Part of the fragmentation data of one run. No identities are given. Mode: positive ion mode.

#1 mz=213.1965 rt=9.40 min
# M/Z	Int.
213.1974	1.00
154.0604	0.49
170.0960	0.45
195.1512	0.45
166.0488	0.34
172.1031	0.31
114.0664	0.31
155.0516	0.30
155.1382	0.29
169.0805	0.29
196.1105	0.27
196.0910	0.24
120.0786	0.19
171.0978	0.18

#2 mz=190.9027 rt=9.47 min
# M/Z	Int.
87.0486	1.00
123.9393	0.73
151.1231	0.56
108.9066	0.41
188.1303	0.25
84.9998	0.08

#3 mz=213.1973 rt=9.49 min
# M/Z	Int.
213.1958	1.00
172.0979	0.41
197.1058	0.37
171.0900	0.35
195.1304	0.30
170.0980	0.29
149.0721	0.21
152.0704	0.21
129.0463	0.20
199.9688	0.03

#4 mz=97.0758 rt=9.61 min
# M/Z	Int.
97.0775	1.00
97.2930	0.24

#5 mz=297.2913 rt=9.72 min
# M/Z	Int.
297.2932	1.00
152.0631	0.23
228.9605	0.19
213.9794	0.18
295.2874	0.17
97.0970	0.16
283.1698	0.16
161.0199	0.15
165.1661	0.14
199.1823	0.14
150.1056	0.13
182.8932	0.13
282.1169	0.13
240.9701	0.12

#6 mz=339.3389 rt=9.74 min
# M/Z	Int.
339.3367	1.00
157.1398	0.22
337.3224	0.19
151.1475	0.12
123.1194	0.11
135.0085	0.11
255.1379	0.11
85.0988	0.11
139.1167	0.11
188.1384	0.10
322.2443	0.09
212.2004	0.09
270.1186	0.08
337.2049	0.08

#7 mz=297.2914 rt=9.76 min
# M/Z	Int.
297.2933	1.00
295.2784	0.31
254.2832	0.26
156.1055	0.24
153.0872	0.21
184.8910	0.19
218.1057	0.19
111.1213	0.17
185.8926	0.17
87.0541	0.16
90.9763	0.16
151.1622	0.16
213.2007	0.16
171.0848	0.15

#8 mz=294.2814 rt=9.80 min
# M/Z	Int.
158.9648	1.00
226.9515	0.78
90.9772	0.69
148.9751	0.27
159.9731	0.24
250.8876	0.24
278.1896	0.23
172.0692	0.22
116.9897	0.21
153.1364	0.21
254.0973	0.20
95.0838	0.17
195.0873	0.16
210.2153	0.16

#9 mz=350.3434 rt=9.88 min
# M/Z	Int.
350.3429	1.00
216.9277	0.14
90.9767	0.10
109.0976	0.08
321.3181	0.08
322.3181	0.08
196.1746	0.06
125.1374	0.06
182.1787	0.05
123.1157	0.05
107.0851	0.04
304.2613	0.04
112.0833	0.04
333.3197	0.04

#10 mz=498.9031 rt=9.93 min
# M/Z	Int.
226.9530	1.00
158.9641	0.39
362.9314	0.33
430.9196	0.12
90.9779	0.11
159.1358	0.09
227.9520	0.09
165.0588	0.08
208.0934	0.08
277.8090	0.08
497.3951	0.08
424.3720	0.07
363.9315	0.07
199.1739	0.07

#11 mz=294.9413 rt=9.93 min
# M/Z	Int.
158.9652	1.00
226.9530	0.76
90.9766	0.46
227.9568	0.21
226.9044	0.15
213.1194	0.14
223.1080	0.13
179.1323	0.13
149.1353	0.13
254.2463	0.13
156.1701	0.12
280.2699	0.12
198.0783	0.12
237.1229	0.12

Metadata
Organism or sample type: Pan troglodytes
Mass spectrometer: maXis
Preparation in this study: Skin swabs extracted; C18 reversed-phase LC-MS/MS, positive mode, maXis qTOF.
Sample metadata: material: skin swab; method: C18 reversed-phase, positive mode, maXis
Dataset: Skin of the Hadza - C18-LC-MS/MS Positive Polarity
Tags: food, honey, plants, environment
